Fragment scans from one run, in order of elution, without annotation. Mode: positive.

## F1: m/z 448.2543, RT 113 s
very strong: 431.2016. strong: 430.3564 / 413.1799 / 318.1888. medium: 429.4739 / 412.3610 / 397.2483 / 395.2959 / 388.2180 / 371.2211 / 301.1418 / 243.0764 / 204.1220 / 187.1139 / 171.1044 / 169.1335 / 157.0191 / 141.0961 / 137.1017 / 127.0723 / 123.1285 / 115.0667 / 113.0112 / 111.0501 / 109.0140 / 101.0950 / 99.0706 / 97.0342. weak: 403.2345 / 373.2368 / 229.1223 / 165.1490 / 155.1595 / 153.0820 / 143.0671 / 139.0638.

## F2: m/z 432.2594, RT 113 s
very strong: 416.2603 / 415.2525. medium: 398.1460 / 397.2028 / 389.3389 / 387.3633 / 375.3109 / 373.0768 / 345.2585 / 333.2183 / 303.2037. weak: 414.3546 / 321.1511 / 319.1295 / 291.2069 / 261.1136 / 257.3228 / 247.1026 / 155.2031 / 141.1384 / 123.1256 / 113.0438 / 99.0814.

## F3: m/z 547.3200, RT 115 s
very strong: 530.2958 / 529.4163. strong: 512.3399 / 489.2682 / 487.1864 / 459.3402 / 417.3196. medium: 528.7781 / 511.3644 / 503.3056 / 501.4817 / 485.4391 / 473.4269 / 471.3855 / 470.3040 / 453.3946 / 449.1007 / 443.3704 / 431.1766 / 415.2849 / 403.1371 / 374.2557 / 373.3542 / 361.2763 / 359.2150 / 357.3615 / 347.2097 / 345.2581 / 343.2536 / 341.0898 / 331.2939 / 305.1362 / 303.2111 / 277.2479 / 227.2737 / 213.1319.

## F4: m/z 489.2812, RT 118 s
very strong: 480.6960 / 472.2285 / 471.2223. medium: 481.3534 / 477.8921 / 454.2245 / 453.3627 / 445.2077 / 443.3188 / 431.1541 / 429.3016 / 415.2525 / 412.1100 / 401.1194 / 397.3735 / 390.9654 / 385.2050 / 383.2355 / 359.1165 / 357.2094 / 343.1631 / 331.2788 / 299.0931 / 285.0584 / 283.1589 / 267.0254 / 229.0031 / 181.1741 / 123.1022. weak: 444.2692 / 329.1200 / 327.1433 / 297.1237 / 271.1520 / 265.1266 / 209.0952.

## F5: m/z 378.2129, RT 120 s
very strong: 361.1975 / 360.3372. strong: 343.1203 / 248.0755 / 157.0599 / 141.1053 / 123.1355 / 115.0515 / 113.0778 / 111.0386 / 101.0467 / 97.1157. medium: 363.2318 / 359.2938 / 342.3273 / 336.2329 / 334.2739 / 332.2724 / 327.2787 / 318.0862 / 315.1333 / 311.2051 / 304.1241 / 289.3466 / 271.0060 / 231.1819 / 203.2207 / 197.1017 / 181.0767 / 169.0957 / 159.0699 / 151.0544 / 142.1490 / 131.1273 / 127.1044 / 125.1498.

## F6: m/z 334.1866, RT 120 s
very strong: 317.1952. strong: 316.2547 / 299.2768 / 171.1765 / 113.0423 / 101.1188. medium: 288.3149 / 276.0866 / 274.1881 / 271.0545 / 215.1953 / 204.1747 / 169.1481 / 167.1389 / 157.1240 / 155.1687 / 149.1478 / 141.0723 / 139.0531 / 131.0061 / 125.1089 / 123.1022 / 115.1136 / 111.1430 / 109.0210 / 99.1110. weak: 283.3346 / 259.3062 / 257.1678 / 229.2260 / 227.2437 / 217.2546 / 205.1551 / 203.1137 / 187.1337 / 152.9439.

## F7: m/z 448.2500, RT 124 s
very strong: 431.2296. strong: 430.4242 / 413.1550 / 318.1547 / 169.0408. medium: 397.3146 / 388.1349 / 381.2815 / 371.1992 / 301.1675 / 243.0820 / 229.1914 / 204.1211 / 187.1280 / 157.1471 / 153.0235 / 141.1335 / 137.0299 / 127.0822 / 123.0820 / 115.1061 / 113.0718 / 109.0376 / 99.0794 / 97.1283. weak: 385.2685 / 225.1036 / 183.1418 / 179.0818 / 171.1372 / 165.1820 / 155.0636 / 151.0414 / 143.1290 / 139.0249 / 125.0012.

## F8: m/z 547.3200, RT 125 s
very strong: 530.3259 / 529.4068 / 331.0180. strong: 417.2368. medium: 541.5244 / 538.8593 / 538.0323 / 528.4439 / 512.4561 / 511.6615 / 503.4054 / 501.2862 / 494.3541 / 489.3810 / 487.2998 / 471.3729 / 470.3636 / 459.2570 / 447.2974 / 419.1857 / 415.1604 / 389.1060 / 374.3232 / 361.2022 / 348.9742 / 345.3407 / 341.2489 / 329.3929 / 309.2634 / 283.2793 / 269.2330 / 253.2323 / 229.1644. weak: 485.4133 / 372.9507 / 315.1660.

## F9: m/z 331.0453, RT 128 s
very strong: 287.0509. medium: 269.0386. weak: 225.0350.

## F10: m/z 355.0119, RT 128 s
very strong: 337.0498 / 308.9897. strong: 295.0410 / 293.0771. medium: 336.3175 / 311.1072 / 267.1687 / 247.2018 / 239.0124. weak: 309.9323 / 265.1015.

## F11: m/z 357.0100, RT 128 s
very strong: 357.0093. medium: 311.0033 / 296.9876 / 247.0929. weak: 338.9984 / 313.0186 / 310.0091 / 295.9943 / 295.0093 / 267.0135 / 252.9978 / 248.0961 / 240.9974 / 229.0821 / 143.0817.

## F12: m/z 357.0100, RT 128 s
very strong: 357.0075. strong: 310.9274. medium: 339.0514 / 296.9595 / 295.1188. weak: 340.0417 / 338.3112 / 313.1371 / 312.1237 / 295.8973 / 267.1067 / 253.0446 / 247.1220 / 209.1660.

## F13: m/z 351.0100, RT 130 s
very strong: 307.0106. medium: 333.2650 / 263.0366 / 216.9637. weak: 306.1726.

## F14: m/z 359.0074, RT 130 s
very strong: 341.0757 / 313.0582. strong: 299.0564 / 297.0768. medium: 342.0505 / 340.0449 / 331.2184 / 314.9802 / 312.1194 / 298.1903 / 296.1393 / 247.1521. weak: 281.3183 / 268.9521 / 243.1182.

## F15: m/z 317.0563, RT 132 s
very strong: 299.0681 / 271.0307. strong: 289.1024. medium: 300.2905 / 275.2010. weak: 299.6831 / 282.3248 / 281.3308 / 257.2383 / 243.1534 / 239.1107 / 189.1512.

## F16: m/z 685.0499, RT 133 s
very strong: 667.1221 / 639.2048. strong: 577.1246. medium: 668.1866 / 641.1671 / 640.1365 / 638.5673 / 625.4207 / 623.1740 / 597.4649 / 595.1948 / 578.1480 / 565.0974 / 552.2491 / 437.0587 / 430.2833 / 429.1861 / 421.2087 / 393.9824 / 393.0797 / 383.1877 / 331.1483. weak: 609.5713 / 406.1124.

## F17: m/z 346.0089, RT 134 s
very strong: 258.0301. strong: 302.0189 / 112.0997. medium: 284.0208 / 243.0069 / 229.9989 / 214.0532 / 214.0388 / 212.0247 / 199.0170 / 186.0456 / 186.0090 / 168.0348. weak: 286.0001 / 242.0100 / 232.0624 / 230.0352 / 217.0274 / 196.0409 / 183.9933 / 172.0299.

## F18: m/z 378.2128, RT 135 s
very strong: 361.1535 / 360.1167. strong: 343.0913 / 157.1549 / 99.0612. medium: 332.7784 / 318.2307 / 315.1538 / 301.1577 / 290.0834 / 248.1686 / 171.2069 / 159.0853 / 155.1334 / 141.0863 / 123.0890 / 121.1489 / 115.1418 / 113.1211 / 111.1429 / 101.0974 / 97.0528 / 95.0900. weak: 350.2903 / 346.1925 / 334.1662 / 325.3675 / 297.2101 / 287.1903 / 243.1272 / 203.0966 / 185.2248 / 169.1432 / 137.1469 / 125.0615 / 109.1156.

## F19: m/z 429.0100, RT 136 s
very strong: 331.0454. strong: 287.0556. medium: 429.0144 / 405.0135 / 387.0034 / 368.9930 / 269.0449 / 225.0551. weak: 243.0653.

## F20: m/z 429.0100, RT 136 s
very strong: 331.0569. strong: 411.2050. medium: 412.2461 / 410.2383. weak: 393.2297 / 383.2760 / 369.0759 / 341.1559.

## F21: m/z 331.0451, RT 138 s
very strong: 287.0037. medium: 313.1297 / 269.0217 / 225.1049. weak: 287.7382 / 271.0314.

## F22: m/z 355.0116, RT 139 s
very strong: 337.1505. strong: 309.1182. medium: 338.2539 / 336.2014 / 323.1099 / 319.1661 / 311.0771 / 297.2141 / 295.0278 / 293.1906 / 291.2302 / 281.1436 / 267.1980 / 255.1390 / 223.1411 / 211.0696 / 123.1150. weak: 327.2316 / 313.2184 / 277.2187 / 241.2043 / 239.1030 / 237.1713 / 227.1608 / 225.1625 / 209.0674 / 195.1449 / 193.1848 / 185.1338 / 181.1780 / 179.1732 / 169.1547 / 166.9979 / 137.1080 / 127.0942.

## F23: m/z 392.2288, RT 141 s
very strong: 375.2247. strong: 374.3406 / 357.1441. medium: 373.2925 / 356.1566 / 348.1732 / 346.3242 / 341.2657 / 332.2970 / 329.1898 / 315.2442 / 299.2365 / 169.1547 / 157.0655 / 126.9995 / 123.1594 / 115.0608 / 113.0178 / 111.1354 / 101.1309 / 99.0543 / 97.0546. weak: 360.2630 / 353.9842 / 347.1728 / 337.1481 / 280.1754 / 262.1440 / 227.0827 / 185.1424 / 181.2124 / 171.1863 / 153.1705 / 141.1305 / 139.0428 / 131.1053.

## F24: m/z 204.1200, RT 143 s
very strong: 145.0064. strong: 84.9937 / 60.0923. medium: 144.0387.

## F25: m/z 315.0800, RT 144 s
very strong: 297.1615. strong: 287.1641 / 269.1642. medium: 300.2366 / 298.1197 / 279.2497 / 273.0924 / 255.1595 / 187.1901. weak: 296.2688 / 283.1405 / 271.2453 / 257.1939 / 254.2662 / 241.1142 / 97.0921.

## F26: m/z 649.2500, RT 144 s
very strong: 299.1396. strong: 301.1188. medium: 649.2494 / 531.2243 / 513.2123 / 429.1667 / 428.1578 / 359.1241 / 326.1272 / 319.1297 / 283.1079 / 255.1142 / 231.1132 / 114.0663. weak: 427.1505 / 331.1300 / 327.1340 / 325.1187 / 303.1352 / 302.1256 / 289.1180 / 285.1237 / 284.1161 / 116.0706.

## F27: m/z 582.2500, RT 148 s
very strong: 538.2816 / 296.0912 / 295.1109. strong: 565.2776 / 564.3199. medium: 567.3230 / 563.2879 / 547.4150 / 537.2925 / 523.2611 / 522.2925 / 509.2398 / 479.3217 / 465.2610 / 452.2133 / 297.0771 / 285.0570 / 284.1065 / 254.1720 / 253.1832 / 210.1220. weak: 550.3049 / 546.2418 / 524.3371 / 521.2944 / 508.5183 / 469.2228 / 467.4305 / 451.3831 / 446.3020 / 431.2574 / 393.3094 / 323.1594 / 299.2208 / 286.2198 / 192.0760.

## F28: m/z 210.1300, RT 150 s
very strong: 192.0959. strong: 193.1021 / 191.0898. medium: 151.0916 / 150.0853 / 149.0791. weak: 164.1236.

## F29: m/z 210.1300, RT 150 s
very strong: 192.0899. strong: 193.0762 / 191.1528.

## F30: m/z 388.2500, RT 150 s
very strong: 133.0862. strong: 371.2285 / 177.1123. medium: 327.2029 / 283.1761 / 256.1238 / 255.1215 / 221.1393 / 191.0412 / 169.0849. weak: 196.1037 / 183.0622 / 182.0862 / 181.0842 / 131.0704 / 127.0756 / 125.0593 / 115.0752 / 113.0595.

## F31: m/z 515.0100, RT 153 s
very strong: 268.9989 / 186.9958. strong: 104.9923.

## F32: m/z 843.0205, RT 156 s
very strong: 678.9980. strong: 760.9741. medium: 678.0720 / 514.9468. weak: 596.9637.

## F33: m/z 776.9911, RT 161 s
very strong: 612.9592. strong: 694.9062. medium: 718.9381 / 678.9170 / 611.9722 / 596.9417 / 530.9487. weak: 732.9304 / 448.9108.

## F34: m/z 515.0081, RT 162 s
very strong: 186.9956. strong: 268.9987 / 104.9922.

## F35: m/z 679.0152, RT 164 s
very strong: 268.9987. strong: 186.9956. medium: 350.9183 / 104.9921. weak: 268.9191.

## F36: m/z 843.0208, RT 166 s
very strong: 679.1025. strong: 761.0776. medium: 760.1871 / 678.1689 / 515.0217. weak: 597.1152.

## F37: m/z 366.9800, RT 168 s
very strong: 202.9697 / 202.8862 / 120.9663. strong: 284.8895 / 186.9959 / 104.9923. medium: 307.1513 / 307.0944 / 285.1061 / 285.0710 / 284.9719 / 268.9158 / 253.0864 / 237.1101 / 203.0654 / 203.0293 / 193.0857 / 186.9122 / 181.0851 / 137.0574 / 123.0415. weak: 293.1360 / 279.1570 / 279.1181 / 271.2386 / 268.9987 / 225.0514 / 221.1168 / 209.0799 / 205.0318 / 203.0088 / 179.0671 / 149.9332.

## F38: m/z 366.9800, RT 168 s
very strong: 284.9673. medium: 349.2756 / 307.1384 / 269.0160 / 237.0872 / 203.0833. weak: 293.2240 / 279.1016 / 265.0458 / 253.1400.

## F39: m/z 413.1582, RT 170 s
very strong: 325.1579 / 283.1177. strong: 353.1175 / 339.1405 / 331.0375 / 267.1025 / 253.0606 / 225.0414 / 223.0367. medium: 395.2020 / 383.1558 / 381.0692 / 367.1390 / 355.1014 / 352.2231 / 341.1124 / 323.1404 / 313.1866 / 309.1429 / 299.1104 / 297.1134 / 281.0952 / 269.1119 / 255.0930 / 248.9904 / 239.0925 / 227.1801 / 213.1392 / 211.0734 / 209.0540 / 197.0478 / 195.0768 / 181.0788 / 153.0294 / 139.1202 / 137.0078.

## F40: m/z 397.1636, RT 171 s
very strong: 397.1579. medium: 309.1689 / 283.0949 / 267.1203 / 237.1110 / 225.0527 / 209.0789 / 207.0997 / 137.0574 / 137.0367 / 123.0417. weak: 337.1646 / 323.1481 / 323.1244 / 315.1898 / 309.1119 / 267.0644 / 265.1044 / 253.0859 / 251.1257 / 251.0880 / 239.0702 / 233.0738 / 233.0540 / 233.0229 / 223.0952 / 223.0735 / 209.0573 / 195.0999 / 193.0844 / 181.0839 / 180.0550 / 179.1050 / 165.0526 / 139.0158 / 121.0625.

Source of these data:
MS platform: LTQ Velos ETD
Study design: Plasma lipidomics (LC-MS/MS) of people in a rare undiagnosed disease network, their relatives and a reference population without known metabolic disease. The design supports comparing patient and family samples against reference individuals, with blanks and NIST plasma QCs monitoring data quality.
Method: LC-MS/MS lipidomics positive mode
Run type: pooled QC
Title: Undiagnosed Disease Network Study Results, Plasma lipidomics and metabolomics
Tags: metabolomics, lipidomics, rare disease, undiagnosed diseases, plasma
